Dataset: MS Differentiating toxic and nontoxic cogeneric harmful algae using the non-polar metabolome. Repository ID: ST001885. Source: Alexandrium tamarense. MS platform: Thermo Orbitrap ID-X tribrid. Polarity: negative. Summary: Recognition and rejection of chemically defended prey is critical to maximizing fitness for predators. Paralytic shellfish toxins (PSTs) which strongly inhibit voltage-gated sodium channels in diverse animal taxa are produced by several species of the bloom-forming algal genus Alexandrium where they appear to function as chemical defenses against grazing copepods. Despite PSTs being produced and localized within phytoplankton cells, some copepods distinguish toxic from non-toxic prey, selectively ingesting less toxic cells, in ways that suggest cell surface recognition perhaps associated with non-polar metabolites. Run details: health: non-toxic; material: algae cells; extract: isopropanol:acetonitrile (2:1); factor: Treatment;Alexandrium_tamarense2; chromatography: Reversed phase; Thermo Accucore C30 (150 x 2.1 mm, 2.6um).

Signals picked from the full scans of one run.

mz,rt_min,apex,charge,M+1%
634.469,2.84,5.1e5,1,53
833.509,2.84,3.4e5,1,55
881.575,2.84,3.4e5,1,54
825.471,2.84,2.7e5,1,52
1073.558,2.84,2.3e5,-,-
650.464,2.84,1.7e5,-,-
673.468,2.84,1.5e5,-,-
788.486,2.85,3.6e5,-,-
1117.542,2.85,3.1e5,-,-
756.527,2.85,2.2e5,-,-
655.395,2.85,1.8e5,-,-
829.532,2.85,1.7e5,-,-
553.483,2.85,1.1e5,-,-
767.474,2.86,4.8e5,-,-
767.462,2.86,3.0e5,1,63
459.327,2.86,2.8e5,-,-
868.486,2.86,2.4e5,-,-
958.708,2.86,2.3e5,-,-
862.487,2.86,2.1e5,-,-
718.467,2.86,1.4e5,-,-
789.478,2.86,1.0e5,-,-
590.445,2.87,3.2e5,1,49
912.589,2.87,2.6e5,-,-
958.545,2.87,2.5e5,-,-
806.917,2.87,1.6e5,-,-
820.123,2.87,1.5e5,-,-
275.202,2.87,1.5e5,-,-
1850.986,2.87,1.4e5,-,-
994.577,2.87,1.1e5,-,-
1726.040,2.88,3.3e5,1,109
724.501,2.88,2.4e5,-,-
957.535,2.88,1.7e5,-,-
1020.554,2.88,1.6e5,-,-
734.493,2.88,1.3e5,-,-
887.541,2.88,1.2e5,-,-
726.444,2.88,1.0e5,-,-
957.559,2.89,5.2e5,1,83
680.511,2.89,4.4e5,1,41
861.483,2.89,4.2e5,-,-
173.436,2.89,4.0e5,-,-
505.333,2.89,2.2e5,-,-
1536.957,2.89,2.1e5,-,-
925.463,2.89,2.1e5,-,-
957.705,2.89,2.1e5,-,-
1118.546,2.89,2.1e5,-,-
727.479,2.89,2.0e5,-,-
768.477,2.89,1.8e5,-,-
580.339,2.90,4.5e5,1,34
911.586,2.90,2.7e5,-,-
844.562,2.90,2.4e5,-,-
563.431,2.90,1.9e5,-,-
663.365,2.90,1.5e5,-,-
877.457,2.90,1.3e5,-,-
807.455,2.90,1.1e5,-,-
239.060,2.90,1.0e5,-,-
803.197,2.91,5.7e5,1,47
680.474,2.91,3.6e5,-,-
589.447,2.91,3.1e5,-,-
703.456,2.91,2.4e5,1,54
565.483,2.91,2.3e5,-,-
669.458,2.91,2.1e5,-,-
750.478,2.91,2.0e5,-,-
665.381,2.91,1.9e5,-,-
727.455,2.91,1.7e5,-,-
673.407,2.91,1.5e5,-,-
637.541,2.91,1.5e5,-,-
963.471,2.91,1.3e5,-,-
695.428,2.91,1.3e5,-,-
717.435,2.91,1.2e5,-,-
403.307,2.91,1.1e5,-,-
426.367,2.91,1.1e5,-,-
663.448,2.92,6.3e5,1,47
637.386,2.92,5.7e5,1,34
1027.564,2.92,4.3e5,1,58
950.601,2.92,3.3e5,1,50
679.396,2.92,2.6e5,1,44
662.464,2.92,2.4e5,-,-
853.457,2.92,2.3e5,1,81
667.479,2.92,1.7e5,-,-
796.468,2.92,1.7e5,-,-
894.551,2.92,1.4e5,-,-
759.527,2.92,1.3e5,-,-
787.467,2.92,3.4e5,1,46
789.537,2.92,1.3e5,-,-
655.413,2.93,1.5e5,-,-
871.509,2.93,1.4e5,2,88
669.437,2.93,1.1e5,-,-
701.440,2.93,1.0e5,-,-
716.483,2.93,1.0e5,-,-
778.457,2.94,5.8e5,1,41
867.559,2.94,4.7e5,1,67
732.467,2.94,3.8e5,1,48
1047.552,2.94,3.7e5,1,51
560.399,2.94,1.8e5,1,32
969.536,2.94,1.7e5,1,56
770.543,2.94,1.1e5,-,-
259.002,2.94,1.1e5,-,-
661.432,2.94,1.0e5,-,-
1002.689,2.95,3.1e5,1,73
689.500,2.95,2.2e5,1,41
654.450,2.95,1.9e5,1,54
595.494,2.95,1.7e5,-,-
403.346,2.95,1.5e5,-,-
481.363,2.95,1.3e5,-,-
159.975,2.95,1.2e5,-,-
462.359,2.96,4.6e5,1,33
705.429,2.96,4.4e5,1,41
523.474,2.96,4.3e5,1,46
623.453,2.96,3.2e5,1,39
857.485,2.96,1.7e5,1,50
527.353,2.96,1.6e5,-,-
781.752,2.96,1.5e5,-,-
679.498,2.96,1.3e5,-,-
1016.551,2.96,1.2e5,-,-
469.030,2.96,1.0e5,-,-
853.579,2.97,6.2e5,1,57
827.496,2.97,5.5e5,1,60
806.564,2.97,3.5e5,1,47
553.483,2.97,3.4e5,1,31
903.472,2.97,3.1e5,1,39
425.364,2.97,2.9e5,-,-
805.467,2.97,2.7e5,1,49
565.447,2.97,2.6e5,1,48
929.473,2.97,2.5e5,1,54
736.498,2.97,1.7e5,-,-
749.452,2.97,1.5e5,-,-
327.233,2.97,1.2e5,-,-
913.601,2.97,1.1e5,1,57
933.560,2.97,1.0e5,-,-
387.026,2.97,1.0e5,-,-
665.417,2.98,5.9e5,1,42
814.548,2.98,3.1e5,1,40
1255.670,2.98,3.0e5,1,62
667.396,2.98,1.9e5,-,-
810.484,2.98,1.5e5,-,-
769.466,2.98,1.3e5,-,-
658.482,2.98,1.3e5,-,-
739.455,2.98,1.2e5,-,-
1609.993,2.99,3.5e5,1,95
856.485,2.99,2.2e5,-,-
537.490,3.00,3.3e5,1,52
793.488,3.00,1.7e5,1,54
579.499,3.00,1.5e5,-,-
779.467,3.00,1.0e5,-,-
1631.981,3.01,6.3e5,1,90
691.479,3.01,6.0e5,1,42
861.593,3.01,4.2e5,-,-
618.458,3.01,4.0e5,1,36
535.474,3.01,3.6e5,1,36
1824.077,3.01,2.3e5,1,130
465.396,3.01,2.2e5,-,-
828.518,3.01,1.7e5,1,76
883.627,3.01,1.5e5,1,55
1588.991,3.01,1.1e5,-,-
707.474,3.01,1.1e5,-,-
1732.013,3.02,5.4e5,1,127
170.833,3.02,3.8e5,-,-
168.836,3.02,3.0e5,-,-
172.830,3.02,2.0e5,-,-
695.510,3.02,2.0e5,1,32
835.501,3.02,2.0e5,1,45
346.177,3.02,1.8e5,-,-
811.537,3.02,1.8e5,1,48
941.517,3.02,1.3e5,-,-
905.472,3.02,1.2e5,-,-
651.484,3.02,1.2e5,1,53
589.447,3.02,1.2e5,-,-
172.832,3.02,1.0e5,-,-
851.495,3.03,5.0e5,1,52
197.808,3.03,4.9e5,-,-
195.811,3.03,4.5e5,-,-
199.805,3.03,2.7e5,-,-
825.549,3.03,1.3e5,-,-
940.513,3.03,3.0e5,1,44
1005.502,3.03,1.7e5,1,55
1772.116,3.03,1.3e5,-,-
1097.568,3.03,1.1e5,1,42
859.546,3.04,2.5e5,-,-
821.493,3.04,2.2e5,2,88
383.353,3.04,1.9e5,-,-
771.484,3.04,1.7e5,1,54
1051.255,3.04,1.6e5,-,-
929.548,3.04,1.4e5,1,58
919.688,3.04,1.1e5,1,71
1044.603,3.04,1.0e5,-,-
967.665,3.05,4.3e5,1,61
397.369,3.05,1.2e5,-,-
846.574,3.06,3.6e5,1,55
705.471,3.06,1.2e5,-,-
750.514,3.06,1.1e5,-,-
423.007,3.06,1.1e5,-,-
505.333,3.07,6.6e5,1,32
883.483,3.07,3.8e5,1,52
837.585,3.07,3.4e5,1,48
797.451,3.07,2.7e5,1,38
897.570,3.07,2.7e5,1,56
674.472,3.07,2.7e5,-,-
791.502,3.07,2.6e5,-,-
921.660,3.07,2.0e5,1,79
1071.633,3.07,1.6e5,1,31
